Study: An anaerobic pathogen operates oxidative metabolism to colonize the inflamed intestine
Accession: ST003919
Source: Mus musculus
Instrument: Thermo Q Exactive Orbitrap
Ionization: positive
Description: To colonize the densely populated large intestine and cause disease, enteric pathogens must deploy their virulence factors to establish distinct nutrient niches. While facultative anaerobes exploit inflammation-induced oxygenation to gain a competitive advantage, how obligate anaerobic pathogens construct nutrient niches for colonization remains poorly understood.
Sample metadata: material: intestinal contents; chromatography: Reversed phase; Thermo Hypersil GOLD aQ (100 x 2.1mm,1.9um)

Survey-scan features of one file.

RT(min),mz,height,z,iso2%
0.86,166.6183,1.2e6,2,-
0.86,179.7801,8.8e5,3,-
0.86,195.1291,8.8e5,2,-
0.86,129.5943,3.9e6,-,-
0.87,138.1076,5.1e6,-,-
0.87,84.0380,1.3e6,-,-
0.87,129.0200,5.0e6,-,-
0.87,129.1386,3.7e6,-,-
0.87,171.1003,2.2e6,-,-
0.87,168.0255,2.0e6,-,-
0.87,210.1343,1.4e6,-,-
0.87,91.0278,1.2e6,-,-
0.88,224.1316,1.5e6,-,-
0.88,209.1447,1.1e6,2,-
0.88,206.6189,3.9e6,2,-
0.88,82.0227,2.0e6,-,-
0.88,173.6262,1.9e6,2,-
0.88,185.9835,1.7e6,-,-
0.88,178.1081,1.6e6,-,-
0.88,213.8027,1.4e6,-,-
0.88,115.9640,9.3e5,-,-
0.89,152.1107,4.4e6,2,-
0.89,142.5896,3.7e6,-,-
0.89,310.1921,2.0e6,2,-
0.89,99.5124,1.5e6,-,-
0.89,139.5273,1.5e6,-,-
0.89,71.5295,1.2e6,-,-
0.89,195.6266,9.8e5,-,-
0.89,282.0057,9.0e5,-,-
0.89,138.6093,8.6e5,-,-
0.89,84.0118,6.1e6,-,-
0.89,129.5943,3.1e6,-,-
0.89,222.1524,1.1e6,-,-
0.90,195.6211,3.2e6,-,-
0.90,84.0380,2.8e6,-,-
0.90,92.0430,1.6e6,-,-
0.90,186.6340,1.6e6,2,-
0.90,144.9569,1.4e6,-,-
0.90,184.9856,1.1e6,-,-
0.90,71.0291,7.9e6,-,-
0.90,74.0334,7.7e6,-,-
0.90,94.5457,5.1e6,-,-
0.90,169.0459,4.6e6,1,-
0.90,218.1499,4.4e6,-,-
0.90,243.0003,4.1e6,1,-
0.90,102.9704,4.0e6,-,-
0.90,156.5926,3.5e6,2,-
0.90,216.9507,3.2e6,-,-
0.90,200.9731,2.3e6,1,29
0.90,280.9931,1.8e6,-,-
0.90,72.0808,1.7e6,-,-
0.90,72.0279,1.3e6,-,-
0.90,105.0033,1.3e6,-,-
0.90,143.5974,1.2e6,-,-
0.90,70.5143,1.2e6,-,-
0.90,89.5453,1.1e6,-,-
0.90,283.0261,1.1e6,-,-
0.90,75.0324,9.8e5,-,-
0.90,94.5439,9.7e5,-,-
0.90,95.0441,6.1e6,-,-
0.90,86.9931,2.7e6,-,-
0.90,202.6288,2.2e6,2,-
0.90,112.0868,2.1e6,-,-
0.90,113.9636,1.7e6,-,-
0.90,166.1138,1.3e6,-,-
0.90,240.9671,1.2e6,-,-
0.90,353.9468,1.2e6,-,-
0.90,206.1269,1.2e6,-,-
0.90,187.6292,1.0e6,-,-
0.90,140.9618,9.7e5,-,-
0.90,228.6138,9.3e5,-,-
0.90,185.0234,8.5e5,-,-
0.91,198.9401,3.9e6,1,-
0.91,182.9853,1.6e6,-,-
0.91,214.9176,1.5e6,-,-
0.91,182.9625,1.5e6,-,-
0.91,103.0504,1.2e6,-,-
0.91,209.6241,9.1e5,-,-
0.91,192.9764,8.8e5,-,-
0.91,100.5101,8.3e5,-,-
0.91,143.9969,5.9e6,-,-
0.91,83.0151,5.4e6,-,-
0.91,257.9771,3.4e6,-,-
0.91,91.0279,3.4e6,-,-
0.91,89.1077,1.7e6,-,-
0.91,92.5415,1.6e6,-,-
0.91,303.1843,1.2e6,2,-
0.91,86.0969,1.2e6,-,-
0.91,89.5071,1.2e6,-,-
0.91,423.9545,9.7e5,-,-
0.91,230.1499,8.9e5,-,-
0.92,84.0118,6.6e6,-,-
0.92,99.5313,4.2e6,-,-
0.92,102.0220,4.1e6,-,-
0.92,156.5927,3.7e6,-,-
0.92,146.0299,3.1e6,1,-
0.92,125.0379,2.2e6,-,-
0.92,149.9529,2.2e6,-,-
0.92,124.0412,2.0e6,-,-
0.92,218.9837,1.9e6,-,-
0.92,97.9915,1.5e6,-,-
0.92,118.0348,1.5e6,-,-
0.92,124.0870,1.4e6,-,-
0.92,187.6418,1.2e6,-,-
0.92,92.5226,1.2e6,-,-
0.92,255.9441,1.1e6,-,-
0.92,92.0444,9.5e5,-,-
0.92,284.1716,8.8e5,-,-
0.92,171.0434,8.5e5,-,-
0.92,154.0362,8.5e5,-,-
0.92,218.1500,5.8e6,1,-
0.92,94.5470,3.7e6,-,-
0.92,261.1558,3.0e6,-,-
0.92,258.1449,1.3e6,-,-
0.92,301.1505,1.1e6,-,-
0.92,204.5850,1.1e6,-,-
0.92,80.0347,8.4e5,-,-
0.93,248.1605,4.7e6,1,-
0.93,141.9587,2.2e6,-,-
0.93,232.1405,2.0e6,-,-
0.93,224.1317,1.8e6,2,-
0.93,98.5122,1.8e6,-,-
0.93,117.5760,1.7e6,-,-
0.93,88.0235,1.4e6,-,-
0.93,190.9794,1.2e6,-,-
0.93,115.5786,1.2e6,-,-
0.93,195.1109,1.1e6,-,-
0.93,122.5864,9.2e5,-,-
0.93,168.0162,9.1e5,-,-
0.93,153.0947,8.4e5,-,-
0.93,234.1449,6.0e6,1,-
0.93,188.1758,5.7e6,-,-
0.93,275.1713,2.6e6,-,-
0.93,102.5709,2.3e6,-,-
0.93,109.5786,2.1e6,-,-
0.93,124.5839,1.6e6,-,-
0.93,252.6424,1.6e6,-,-
0.93,129.5762,1.4e6,-,-
0.93,310.1689,1.4e6,-,-
0.93,138.0894,1.3e6,-,-
0.93,126.9896,1.2e6,-,-
0.93,251.1602,1.1e6,-,-
0.93,262.1510,1.1e6,-,-
0.93,265.1758,9.5e5,-,-
0.93,131.0816,8.3e5,-,-
0.94,116.0706,7.2e6,-,-
0.94,115.0866,2.6e6,-,-
0.94,129.1022,2.1e6,-,-
0.94,163.1078,1.7e6,-,-
0.94,246.1561,9.6e5,-,-
0.94,244.1293,9.2e5,-,-
0.94,98.0138,8.8e5,-,-
0.94,168.0769,3.0e6,1,-
0.94,146.0813,1.7e6,-,-
0.94,160.0843,1.3e6,-,-
0.94,201.0721,9.3e5,-,-
0.94,238.1550,8.9e5,-,-
0.95,156.0769,5.3e6,1,-
0.95,215.0878,2.8e6,1,21
0.95,161.1286,1.5e6,-,-
0.95,231.0653,1.4e6,-,-
0.95,111.0120,1.3e6,-,-
0.95,298.1873,9.0e5,-,-
0.95,237.0697,1.3e6,-,-
0.96,204.9572,2.9e6,1,15
0.96,220.9347,1.2e6,-,-
0.96,305.0571,9.1e5,-,-
0.96,272.9444,2.5e6,1,17
0.96,340.9319,1.5e6,-,-
0.96,288.9222,9.9e5,-,-
0.96,373.0445,8.5e5,-,-
0.97,408.9193,1.2e6,-,-
0.97,178.0588,9.2e5,-,-
0.97,155.0792,2.6e6,-,-
0.97,177.0612,2.3e6,-,-
0.97,331.1476,1.5e6,1,-
0.97,245.0486,8.8e5,-,-
0.98,327.0516,5.1e6,1,-
0.98,259.0643,3.7e6,1,-
0.98,207.0508,3.4e6,1,8
0.98,343.0255,2.6e6,1,-
0.98,395.0391,2.5e6,1,-
0.98,275.0381,1.5e6,-,-
0.98,411.0130,1.2e6,-,-
0.98,531.0142,1.8e6,1,-
0.98,599.0014,1.3e6,-,-
0.98,185.0689,1.3e6,-,-
0.98,479.0006,1.1e6,-,-
0.98,666.9888,1.1e6,-,-
0.99,189.1599,8.7e6,1,-
0.99,463.0265,2.2e6,1,-
0.99,546.9880,9.8e5,-,-
0.99,313.0359,9.5e5,-,-
0.99,838.8384,8.4e5,-,-
0.99,294.9391,7.6e6,1,-
0.99,430.9140,7.2e6,1,-
0.99,219.0830,5.5e6,1,-
0.99,514.8755,4.5e6,1,6
0.99,566.8889,3.7e6,1,-
0.99,582.8628,3.6e6,-,-
0.99,650.8502,2.9e6,1,-
0.99,718.8376,2.4e6,1,-
0.99,634.8762,2.2e6,1,-
0.99,598.8368,2.0e6,-,-
0.99,702.8637,1.7e6,1,-
0.99,355.0577,1.7e6,1,-
0.99,786.8250,1.6e6,-,-
0.99,287.0703,1.5e6,-,-
0.99,82.0269,1.3e6,-,-
0.99,770.8510,1.3e6,-,-
0.99,175.1442,1.2e6,-,-
0.99,854.8121,9.5e5,-,-
1.00,378.9003,8.6e6,1,9
1.00,310.9129,8.4e6,1,7
1.00,197.1011,8.2e6,1,-
1.00,258.8995,7.4e6,1,13
1.00,446.8878,7.0e6,1,6
1.00,122.9245,5.7e6,-,-
1.00,498.9014,4.8e6,1,-
1.00,174.9382,4.6e6,-,-
1.00,394.8743,3.6e6,1,13
1.00,462.8617,3.3e6,1,15
1.00,213.0750,3.2e6,1,9
1.00,530.8493,2.3e6,1,14
1.00,156.1497,2.2e6,-,-
1.00,235.0569,2.2e6,-,-
1.00,666.8242,1.5e6,-,-
1.00,734.8115,1.4e6,-,-
1.00,371.0317,1.1e6,-,-
1.00,478.8357,1.0e6,-,-
1.00,802.7990,9.9e5,-,-
1.00,106.9506,5.0e6,-,-
1.00,326.8868,3.2e6,-,-
1.00,274.8733,1.3e6,-,-
1.00,124.9227,8.4e5,-,-
1.01,190.9121,1.8e6,-,-
1.01,288.2282,1.7e6,-,-
1.01,488.8726,8.9e5,-,-
1.01,206.1270,8.4e5,-,-
1.01,162.6167,7.1e6,2,-
1.01,265.1119,6.6e6,1,-
1.01,216.9229,3.7e6,-,-
1.01,373.2446,3.3e6,1,-
1.01,232.8968,2.8e6,-,-
1.01,370.2314,2.7e6,1,-
1.01,266.1599,2.0e6,-,-
1.01,352.8975,1.4e6,-,-
1.01,218.0427,1.4e6,-,-
1.01,248.8707,1.3e6,-,-
1.01,368.8716,1.3e6,-,-
1.01,436.8591,1.2e6,-,-
1.01,504.8466,1.1e6,-,-
1.01,420.8851,1.0e6,-,-
1.01,170.6037,1.0e6,-,-
1.01,234.8938,9.9e5,-,-
1.01,218.9199,9.5e5,-,-
1.01,324.2259,9.1e5,-,-
1.01,300.8842,8.9e5,-,-
1.01,452.8330,8.8e5,-,-
1.01,120.1019,4.1e6,-,-
1.01,148.0601,2.6e6,-,-
1.01,80.9484,1.9e6,-,-
1.01,96.9220,1.5e6,-,-
1.01,112.8957,1.4e6,-,-
1.01,305.9607,1.2e6,-,-
1.01,269.9937,1.1e6,-,-
1.01,202.0478,9.8e5,-,-
1.01,321.9347,9.3e5,-,-
1.02,186.0739,1.7e6,-,-
1.02,150.0139,1.6e6,-,-
1.02,237.9734,1.2e6,-,-
1.02,120.0032,1.1e6,-,-
1.02,229.9803,1.1e6,-,-
1.02,149.9929,1.1e6,-,-
1.02,199.9908,1.0e6,-,-
1.02,169.9859,5.9e6,-,-
1.02,219.0267,4.0e6,-,-
1.02,192.0244,3.9e6,-,-
1.02,178.0088,2.8e6,-,-
1.02,185.9599,2.2e6,-,-
1.02,144.6179,1.8e6,-,-
1.02,207.9984,1.6e6,-,-
1.02,214.0063,1.5e6,-,-
1.02,133.0596,1.2e6,-,-
1.02,193.9828,1.1e6,-,-
1.02,164.0295,1.1e6,-,-
1.02,191.0404,1.0e6,-,-
1.03,246.1813,6.7e6,1,-
1.03,243.1835,5.5e6,-,-
1.03,214.0589,5.2e6,-,-
1.03,169.0585,4.8e6,-,-
1.03,187.1260,4.8e6,2,-
1.03,156.0268,3.3e6,-,-
1.03,123.5942,2.5e6,-,-
1.03,185.0324,2.2e6,-,-
1.03,163.9779,1.7e6,-,-
1.03,186.0164,1.6e6,-,-
1.03,245.1805,1.6e6,-,-
1.03,155.0428,1.5e6,-,-
1.03,298.1373,1.2e6,-,-
1.03,152.0221,1.0e6,-,-
1.03,142.0476,9.5e5,-,-
1.03,136.5896,9.0e5,-,-
1.03,290.1458,8.2e6,1,-
1.03,198.0850,7.9e6,-,-
1.03,319.1611,7.4e6,1,-
1.03,76.0395,5.3e6,-,-
1.03,213.0482,4.0e6,-,-
1.03,284.1216,2.5e6,-,-
1.03,309.1655,2.4e6,-,-
1.03,188.1156,2.3e6,-,-
1.03,137.0711,2.3e6,-,-
1.03,146.0812,2.2e6,-,-
1.03,205.0684,2.1e6,-,-
1.03,194.6497,1.8e6,-,-
1.03,243.0588,1.7e6,-,-
1.03,233.0632,1.6e6,-,-
1.03,338.2202,1.6e6,-,-
1.03,145.5767,1.5e6,-,-
1.03,289.1505,1.4e6,-,-
1.03,152.5845,1.4e6,-,-
1.03,180.0867,1.3e6,-,-
1.03,131.5736,1.3e6,-,-
1.03,293.0842,1.2e6,-,-
1.03,245.0745,1.2e6,-,-
1.03,138.5814,1.2e6,-,-
1.03,255.1451,1.2e6,-,-
1.03,337.1716,1.1e6,-,-
1.03,217.0684,1.1e6,-,-
1.03,188.0352,1.1e6,-,-
1.03,263.0737,1.1e6,-,-
1.03,199.1316,1.1e6,-,-
1.03,219.1340,9.7e5,-,-
1.03,317.0388,8.8e5,-,-
1.04,106.0499,8.4e6,-,-
1.04,244.1656,4.6e6,1,-
1.04,304.1614,3.0e6,-,-
1.04,133.0608,2.9e6,-,-
1.04,74.0600,2.3e6,-,-
1.04,271.1036,2.2e6,-,-
1.04,329.2182,2.1e6,-,-
1.04,270.0695,1.9e6,-,-
1.04,284.0851,1.9e6,-,-
1.04,219.0476,1.8e6,-,-
1.04,365.1054,1.8e6,-,-
1.04,273.1192,1.6e6,-,-
1.04,253.1294,1.6e6,-,-
1.04,405.1727,1.6e6,-,-
1.04,259.1401,1.5e6,-,-
1.04,275.1349,1.2e6,-,-
1.04,137.5974,1.0e6,-,-
1.04,689.2110,1.0e6,-,-
1.04,347.1672,8.8e5,-,-
1.04,221.0768,8.7e6,-,-
1.04,276.1554,8.6e6,1,-
1.04,173.0558,5.1e6,-,-
1.04,272.1716,3.8e6,1,-
1.04,258.1103,2.9e6,-,-
1.04,88.0397,2.9e6,-,-
1.04,172.1193,2.9e6,-,-
1.04,207.0976,2.9e6,-,-
1.04,221.1860,2.7e6,-,-
1.04,274.1872,2.7e6,-,-
1.04,377.1665,2.3e6,-,-
1.04,527.1584,2.0e6,-,-
1.04,304.1502,1.7e6,-,-
1.04,391.1822,1.6e6,-,-
1.04,234.1084,1.6e6,-,-
1.04,341.1067,1.5e6,-,-
1.04,181.1078,1.5e6,-,-
1.04,116.0341,1.5e6,-,-
1.04,259.0595,1.4e6,-,-
1.04,199.0826,1.1e6,-,-
1.04,317.1455,1.1e6,-,-
1.04,353.2181,1.1e6,-,-
1.04,447.2560,9.6e5,-,-
1.04,115.0865,9.5e5,-,-
1.04,419.1883,9.4e5,-,-
1.04,216.0632,9.1e5,-,-
1.04,86.0605,9.1e5,-,-
1.04,386.1302,8.9e5,-,-
1.04,372.1513,8.8e5,-,-
1.04,102.0551,8.1e6,1,-
1.04,248.0877,8.0e6,1,-
1.04,177.0870,4.7e6,-,-
1.04,248.1241,3.3e6,-,-
1.04,278.0982,2.8e6,-,-
1.04,273.0749,2.1e6,-,-
1.04,266.1233,1.8e6,-,-
1.04,335.1195,1.6e6,-,-
1.04,204.0979,1.6e6,-,-
1.04,360.2239,1.4e6,-,-
1.04,74.0236,1.2e6,-,-
1.04,362.1304,1.2e6,-,-
1.04,400.1462,1.2e6,-,-
1.04,251.0366,1.0e6,-,-
1.04,252.1077,1.0e6,-,-
1.04,196.0949,9.3e5,-,-
1.04,295.1136,8.9e5,-,-
1.04,247.1401,8.5e5,-,-
